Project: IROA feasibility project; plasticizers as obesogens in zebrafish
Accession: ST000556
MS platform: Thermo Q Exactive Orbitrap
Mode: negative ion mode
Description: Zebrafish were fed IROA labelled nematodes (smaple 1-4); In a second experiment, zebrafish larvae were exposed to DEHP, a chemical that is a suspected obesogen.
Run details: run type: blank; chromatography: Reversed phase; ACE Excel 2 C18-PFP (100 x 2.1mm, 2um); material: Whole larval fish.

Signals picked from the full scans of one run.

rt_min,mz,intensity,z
0.70,645.534,4.5e5,-
0.70,740.458,4.3e5,-
0.70,972.297,4.3e5,-
0.70,763.442,4.2e5,-
0.70,908.347,3.5e5,-
0.70,704.488,3.5e5,-
0.70,733.472,3.4e5,-
0.70,762.452,3.4e5,-
0.70,821.407,3.2e5,-
0.70,684.500,2.2e5,-
0.70,615.554,2.1e5,-
0.70,879.367,2.0e5,-
0.70,913.000,1.9e5,3
0.70,531.611,1.8e5,-
0.70,533.608,1.8e5,-
0.70,820.403,1.8e5,-
0.70,499.636,1.7e5,-
0.70,976.292,1.6e5,-
0.70,560.592,5.5e6,-
0.70,562.586,4.7e6,1
0.70,502.632,4.6e6,1
0.70,442.676,4.2e6,-
0.70,558.595,3.6e6,1
0.70,794.425,3.6e6,1
0.70,500.637,3.5e6,-
0.70,384.718,3.3e6,-
0.70,618.549,3.0e6,1
0.70,446.669,2.8e6,-
0.70,678.503,2.7e6,1
0.70,330.754,2.6e6,-
0.70,676.504,2.2e6,1
0.70,649.526,2.0e6,-
0.70,648.531,2.0e6,-
0.70,798.417,1.9e6,1
0.70,440.680,1.6e6,-
0.70,622.541,1.5e6,-
0.70,590.568,1.5e6,-
0.70,589.573,1.5e6,-
0.70,650.523,1.5e6,1
0.70,591.566,1.5e6,1
0.70,616.555,1.5e6,-
0.70,556.597,1.2e6,1
0.70,448.668,1.2e6,-
0.70,588.569,1.1e6,-
0.70,674.514,1.1e6,1
0.70,735.464,9.8e5,-
0.70,566.578,9.2e5,-
0.70,852.378,8.8e5,1
0.70,501.632,8.1e5,-
0.70,766.441,8.0e5,-
0.70,765.446,8.0e5,-
0.70,708.486,7.6e5,-
0.70,764.443,7.3e5,-
0.70,767.438,6.9e5,1
0.70,707.486,6.7e5,-
0.70,682.498,6.4e5,-
0.70,856.379,5.9e5,-
0.70,561.587,5.0e5,-
0.70,705.486,5.0e5,-
0.70,390.710,4.9e5,-
0.70,587.576,4.8e5,-
0.70,709.480,4.7e5,-
0.70,968.299,4.5e5,1
0.70,710.480,4.0e5,1
0.70,614.556,2.9e5,-
0.70,880.357,2.7e5,-
0.70,916.331,2.6e5,-
0.70,802.404,2.6e5,-
0.70,532.610,2.5e5,-
0.70,966.300,2.3e5,-
0.70,568.580,2.3e5,-
0.70,762.442,2.2e5,-
0.70,942.313,2.1e5,1
0.70,472.655,1.9e5,-
0.70,530.613,1.8e5,-
0.70,939.315,1.8e5,-
0.70,849.388,1.7e5,-
0.71,444.675,4.6e6,-
0.71,386.716,3.0e6,-
0.71,382.722,1.5e6,-
0.71,388.711,1.4e6,-
0.71,506.622,1.4e6,-
0.71,624.535,5.2e5,-
0.71,508.623,4.6e5,-
0.71,450.667,3.1e5,-
0.71,672.517,2.3e5,-
0.71,473.652,2.0e5,-
0.71,940.327,2.0e5,-
0.72,168.850,2.8e5,1
0.73,80.974,6.8e6,-
0.73,82.971,3.1e6,-
0.73,162.839,1.3e6,1
0.73,160.842,1.1e6,-
0.73,132.030,1.7e5,-
0.74,197.807,3.4e6,1
0.74,195.811,2.7e6,1
0.74,202.999,9.7e5,-
0.74,177.002,6.6e5,1
0.74,201.802,3.8e5,-
0.74,140.994,2.9e5,1
0.74,176.005,2.9e5,-
0.74,201.005,1.9e5,-
0.75,202.002,7.3e5,-
0.75,114.984,2.1e5,-
0.75,247.004,1.9e5,-
0.75,246.008,1.9e5,-
0.75,193.816,1.6e5,-
0.76,154.898,2.3e5,-
0.76,132.995,5.1e5,-
0.76,146.946,1.3e6,1
0.76,89.991,3.6e5,-
0.76,204.980,2.6e5,1
0.76,204.905,2.1e5,-
0.76,74.961,2.0e5,-
0.77,258.924,1.9e5,-
0.77,424.920,2.8e5,-
0.77,200.965,2.6e6,1
0.77,110.970,1.3e6,1
0.77,312.942,6.3e5,1
0.78,228.959,2.7e5,-
0.80,102.956,5.3e5,-
0.80,104.954,1.8e5,-
0.81,72.992,2.9e5,-
0.83,110.975,1.6e5,-
0.83,89.991,4.9e5,-
0.87,156.975,3.2e5,1
0.87,387.113,1.6e5,1
0.87,164.927,1.9e5,-
0.88,118.998,3.7e5,1
0.88,75.008,2.3e5,-
0.90,133.081,3.3e5,-
0.90,220.939,2.8e5,-
1.05,88.983,1.8e5,-
1.11,88.983,1.7e5,-
1.15,90.992,2.3e5,-
1.21,89.024,2.9e6,1
1.21,157.011,3.0e5,1
1.27,85.004,3.5e5,-
1.28,88.003,1.9e5,-
1.32,100.004,3.9e5,1
1.34,88.983,1.6e5,-
1.46,88.983,1.6e5,-
1.49,89.991,5.7e5,-
1.53,88.983,1.9e5,-
1.61,88.983,1.8e5,-
1.70,85.004,2.8e5,-
1.70,72.992,1.9e5,-
1.71,88.983,2.0e5,-
1.76,88.983,1.8e5,-
1.77,128.035,5.2e5,1
1.82,89.991,5.9e5,-
1.83,90.992,2.2e5,1
1.85,191.020,4.8e5,-
1.85,90.018,2.5e5,-
1.85,219.022,2.5e5,-
1.85,265.026,2.1e5,-
1.85,197.039,4.0e7,1
1.85,116.025,1.9e6,-
1.85,196.037,1.1e6,-
1.85,417.068,8.6e5,-
1.85,179.029,3.8e5,-
1.86,309.017,8.8e5,1
1.86,280.991,1.7e5,-
1.87,414.977,1.7e5,-
1.92,72.992,1.7e5,-
2.02,89.991,6.4e5,-
2.07,72.992,1.8e5,-
2.15,89.075,1.6e5,-
2.20,152.047,1.6e5,-
2.25,121.033,1.4e6,-
2.25,117.019,2.0e5,-
2.33,89.991,6.4e5,-
2.35,88.983,1.8e5,-
2.40,88.983,1.7e5,-
2.41,72.992,1.6e5,-
2.56,220.939,3.1e5,1
2.56,72.992,1.8e5,-
2.60,88.983,1.8e5,-
2.79,89.991,6.7e5,-
2.90,85.004,2.2e5,-
2.92,88.983,1.9e5,-
2.96,90.992,2.5e5,1
2.97,96.969,2.1e5,-
3.14,88.983,2.3e5,-
3.19,90.992,2.1e5,-
3.24,89.991,6.2e5,-
3.26,72.992,1.5e5,-
3.33,88.983,2.0e5,-
3.42,186.087,5.2e5,1
3.44,89.991,6.6e5,-
3.44,85.004,2.1e5,-
3.44,90.992,2.5e5,-
3.47,88.983,1.9e5,-
3.62,89.991,5.9e5,-
3.76,89.991,6.2e5,-
3.76,90.992,2.4e5,1
3.82,88.983,2.2e5,-
3.92,88.983,2.1e5,-
3.93,89.991,6.2e5,-
4.02,90.992,2.6e5,-
4.08,85.004,2.0e5,-
4.09,88.983,1.9e5,-
4.16,72.992,1.6e5,-
4.24,90.992,2.4e5,-
4.28,306.926,4.0e5,-
4.28,218.946,1.7e5,-
4.32,89.991,6.5e5,-
4.48,90.992,2.3e5,1
4.54,90.992,2.2e5,-
4.55,88.983,2.3e5,-
4.63,88.983,2.1e5,-
4.86,88.983,2.1e5,-
4.97,88.987,3.0e7,1
5.02,88.983,2.2e5,-
5.16,88.983,2.1e5,-
5.17,72.992,1.6e5,-
5.23,116.983,2.5e6,-
5.24,88.983,2.1e5,-
5.24,262.935,1.7e5,-
5.34,89.991,6.3e5,-
5.34,90.992,2.6e5,-
5.46,88.983,2.2e5,-
5.54,88.983,2.3e5,-
5.62,88.983,2.3e5,-
5.90,88.983,1.6e5,-
6.21,83.024,2.0e5,-
6.27,72.992,4.0e5,-
6.27,100.004,6.5e5,-
6.27,103.003,1.9e5,-
6.28,170.092,1.1e6,1
6.28,238.079,2.1e5,1
6.29,130.014,2.3e5,-
6.30,89.991,3.7e5,-
6.32,85.004,5.3e5,-
6.53,84.008,3.0e5,-
6.68,88.003,6.6e5,-
6.68,230.114,1.8e5,-
6.70,89.991,2.5e5,-
6.75,143.071,1.5e5,1
6.89,230.114,1.8e5,-
7.04,145.051,5.5e5,1
7.15,83.024,5.1e5,-
7.36,132.868,3.0e5,-
7.37,134.866,2.9e5,-
7.52,96.969,2.3e5,-
7.52,242.943,1.7e5,-
7.54,157.051,2.1e5,1
7.65,274.089,7.2e5,1
7.65,206.101,9.2e6,1
7.65,443.211,7.9e5,1
7.65,413.209,3.7e5,1
7.65,435.193,1.9e5,1
7.66,214.119,1.9e7,1
7.66,213.117,1.7e6,-
7.66,429.244,1.4e6,1
7.66,421.227,1.4e6,1
7.66,451.229,8.3e5,1
7.66,428.242,3.0e5,-
7.66,205.095,3.0e5,-
7.66,260.125,1.9e5,-
7.66,250.095,1.8e5,-
7.66,203.082,1.7e5,1
7.66,420.225,1.6e5,-
7.66,282.107,1.5e6,1
7.66,165.019,1.7e5,1
7.67,272.077,2.5e5,-
7.67,344.077,2.4e5,-
7.73,298.152,2.2e5,1
7.78,106.041,2.0e5,-
7.82,218.101,3.1e5,1
7.82,226.119,6.6e5,1
7.86,159.066,2.9e5,1
7.95,260.125,1.9e5,-
8.03,165.019,4.6e5,1
8.11,168.989,1.2e6,1
8.11,212.979,8.4e5,1
8.12,272.124,1.4e6,1
8.12,264.106,6.3e5,1
8.12,218.101,5.6e6,1
8.12,294.107,1.1e6,1
8.12,445.227,5.9e5,1
8.12,286.088,4.9e5,1
8.12,217.095,1.8e5,-
8.13,226.119,1.2e7,1
8.13,225.116,1.1e6,-
8.13,165.019,7.9e5,1
8.13,453.246,7.2e5,1
8.13,262.096,3.1e5,-
8.13,121.030,1.7e5,-
8.13,356.077,1.9e5,1
8.14,215.092,2.1e5,1
8.16,102.956,2.6e5,-
8.21,272.125,1.9e5,-
8.37,242.943,1.9e5,-
8.49,174.956,2.0e6,-
8.50,162.839,2.2e5,-
8.50,160.842,2.1e5,-
8.50,322.051,2.2e5,1
8.51,316.034,2.9e5,-
8.51,158.009,1.1e7,1
8.51,300.069,1.5e6,1
8.51,232.082,5.3e7,1
8.51,115.004,8.4e5,1
8.51,487.153,7.3e5,1
8.51,71.013,1.6e5,-
8.52,114.019,5.3e5,1
8.54,160.842,1.8e5,-
8.54,162.839,1.6e5,-
8.57,173.081,1.0e6,1
8.63,242.943,2.0e5,-
8.75,171.066,2.7e5,1
9.24,187.097,2.2e6,1
9.24,209.079,2.5e5,1
9.46,182.989,1.9e5,1
9.62,403.163,2.3e5,1
9.87,201.113,4.5e5,1
9.95,209.036,1.6e5,1
9.95,141.049,2.3e6,1
9.96,140.043,1.7e5,-
9.97,347.124,2.4e5,-
10.00,348.107,2.0e6,1
10.00,410.076,3.0e5,-
10.01,107.049,3.0e5,1
10.01,880.321,1.5e5,1
10.01,206.046,5.8e7,1
10.01,280.118,3.4e7,1
10.01,561.247,7.3e6,1
10.01,583.229,4.1e6,1
10.01,119.050,1.4e6,1
10.01,316.095,4.4e5,1
10.02,163.040,1.6e6,1
10.02,886.334,3.4e5,1
10.02,378.095,1.7e5,1
10.03,416.092,2.1e5,1
10.03,338.077,2.1e5,1
10.04,228.160,1.8e5,1
10.09,242.943,1.7e5,-
10.31,196.025,8.1e5,1
10.45,215.129,3.2e5,1
10.57,168.030,4.1e5,1
10.58,242.176,1.3e6,1
10.64,225.150,2.3e5,1
10.88,303.134,2.3e5,1
10.88,229.061,1.7e5,-
10.88,298.126,1.7e6,1
10.88,333.146,1.7e5,1
10.88,156.066,3.1e7,1
10.88,230.139,1.2e7,1
10.88,483.269,8.3e5,1
10.88,461.286,3.9e5,1
10.88,366.115,2.5e5,1
10.88,288.098,2.3e5,1
10.88,360.098,2.2e5,1
10.96,329.233,8.8e5,1
11.01,229.144,1.9e5,1
11.08,329.233,8.4e5,1
11.17,239.059,4.2e5,-
11.19,288.146,1.9e5,1
11.21,213.015,1.5e6,1
11.21,169.087,4.6e5,1
11.41,400.098,2.0e5,1
11.42,190.325,2.4e5,-
11.42,394.082,1.9e5,-
11.42,332.110,2.0e6,1
11.42,221.082,4.1e5,1
11.42,838.350,3.5e5,1
11.42,322.082,3.3e5,-
11.43,190.051,9.7e7,1
11.43,529.257,6.0e6,1
11.43,551.237,2.8e6,1
11.43,91.054,4.6e5,-
11.43,300.101,2.9e5,1
11.43,362.101,1.7e5,-
11.43,264.124,4.3e7,1
11.43,147.045,2.4e6,1
11.44,877.367,1.7e5,1
11.44,590.246,9.2e5,1
11.45,568.267,3.2e6,1
11.45,361.095,2.4e5,-
11.46,229.061,2.4e7,1
11.46,303.134,2.2e7,1
11.46,629.257,1.6e6,1
11.46,142.066,3.6e5,1
11.46,955.384,1.7e5,1
11.46,607.274,4.3e6,1
11.46,186.056,3.3e5,1
11.46,339.110,2.0e5,1
11.47,371.122,1.6e6,1
11.47,439.111,1.9e5,1
11.50,91.003,2.8e6,1
11.52,243.160,1.9e5,1
11.67,329.233,6.5e5,1
12.12,293.175,1.5e6,1
12.18,309.170,3.5e5,1
12.22,412.966,3.3e5,1
12.23,368.976,2.1e5,1
12.52,265.147,4.9e5,1
12.54,420.249,1.3e6,1
12.54,410.222,3.7e5,1
12.54,374.244,2.6e5,1
